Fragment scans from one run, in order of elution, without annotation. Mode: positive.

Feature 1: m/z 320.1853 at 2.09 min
data <- data.frame(mz = c(104.026, 111.055, 164.143, 181.106, 196.133, 239.091, 257.100, 267.087, 274.119, 285.096, 302.111, 302.146, 303.135, 320.186),
  intensity = c(3, 36, 1, 1, 1, 3, 1, 1, 4, 3, 3, 3, 1, 100))

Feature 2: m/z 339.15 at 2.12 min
data <- data.frame(mz = c(110.060, 111.044, 157.101, 159.080, 177.091, 185.096, 187.076, 189.090, 191.070, 192.066, 201.091, 207.114, 213.092, 215.069, 229.085, 232.097, 244.098, 257.080, 257.121, 258.074, 275.096, 275.137, 276.123, 277.117, 279.093, 279.134, 293.111, 293.149, 295.201, 303.097, 303.133, 304.082, 321.106, 321.144, 321.182, 322.131),
  intensity = c(4, 6, 3, 4, 4, 6, 5, 3, 3, 4, 4, 4, 4, 4, 6, 5, 4, 4, 5, 4, 6, 11, 3, 4, 4, 5, 14, 12, 4, 7, 33, 3, 32, 100, 6, 11))

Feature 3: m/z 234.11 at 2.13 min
data <- data.frame(mz = c(88.022, 152.071, 188.107, 189.065, 190.086, 190.122, 206.118, 210.952, 216.100, 216.139, 217.107, 234.112),
  intensity = c(1, 1, 19, 1, 1, 3, 2, 1, 4, 3, 1, 100))

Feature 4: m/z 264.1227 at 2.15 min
data <- data.frame(mz = c(84.045, 85.028, 120.081, 146.097, 148.076, 150.128, 163.099, 176.107, 186.092, 190.087, 190.123, 196.098, 200.107, 200.142, 202.122, 203.094, 204.102, 218.081, 218.117, 219.149, 220.133, 222.113, 228.102, 228.138, 246.112, 246.149, 247.109, 264.123),
  intensity = c(1, 1, 3, 1, 1, 7, 2, 1, 2, 1, 1, 1, 2, 1, 1, 1, 1, 1, 7, 1, 3, 1, 2, 1, 20, 6, 1, 100))

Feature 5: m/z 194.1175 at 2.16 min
data <- data.frame(mz = c(107.049, 135.044, 148.112, 176.071, 176.107, 194.118),
  intensity = c(3, 41, 6, 2, 10, 100))

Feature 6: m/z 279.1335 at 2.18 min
data <- data.frame(mz = c(81.034, 81.070, 93.070, 95.049, 97.028, 98.084, 107.049, 107.086, 116.071, 124.076, 135.081, 136.076, 143.118, 149.023, 190.122, 197.832, 204.045, 215.121, 217.134, 219.113, 233.095, 233.130, 234.111, 235.145, 243.113, 261.050, 261.090, 261.123, 261.157, 262.106, 277.219, 279.135),
  intensity = c(1, 1, 1, 1, 1, 1, 1, 1, 8, 1, 1, 8, 3, 6, 1, 1, 1, 1, 2, 2, 1, 2, 1, 2, 2, 1, 4, 13, 1, 2, 1, 100))

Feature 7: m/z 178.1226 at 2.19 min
data <- data.frame(mz = c(91.054, 119.049, 178.123),
  intensity = c(11, 41, 100))

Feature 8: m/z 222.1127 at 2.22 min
data <- data.frame(mz = c(91.054, 94.066, 95.049, 99.044, 107.049, 111.044, 119.049, 127.075, 135.044, 136.076, 163.039, 163.075, 164.106, 164.143, 173.081, 176.070, 176.107, 178.122, 194.117, 204.066, 204.102, 204.139, 204.177, 215.121, 222.113),
  intensity = c(4, 1, 1, 1, 1, 1, 9, 1, 4, 1, 10, 1, 1, 1, 1, 1, 4, 9, 1, 1, 7, 4, 1, 1, 100))

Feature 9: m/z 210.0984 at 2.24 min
data <- data.frame(mz = c(151.039, 164.070, 166.086, 186.965, 192.064, 192.102, 192.138, 193.072, 194.067, 195.075, 210.098),
  intensity = c(1, 1, 1, 2, 2, 6, 1, 3, 1, 16, 100))

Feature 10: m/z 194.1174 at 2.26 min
data <- data.frame(mz = c(107.049, 135.044, 148.112, 176.107, 176.143, 194.118),
  intensity = c(3, 37, 2, 14, 1, 100))

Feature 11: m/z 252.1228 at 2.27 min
data <- data.frame(mz = c(104.107, 206.081, 216.102, 234.075, 234.112, 234.150, 252.123),
  intensity = c(5, 5, 4, 3, 100, 4, 24))

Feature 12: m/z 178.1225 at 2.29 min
data <- data.frame(mz = c(91.054, 119.049, 160.112, 178.123),
  intensity = c(11, 37, 1, 100))

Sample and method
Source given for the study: environmental samples
Instrument: Q Exactive
Material: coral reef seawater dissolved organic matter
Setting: coral reef
Extract: PPL solid phase extraction
Data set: Coral Reef DOM - HRAMP
Repository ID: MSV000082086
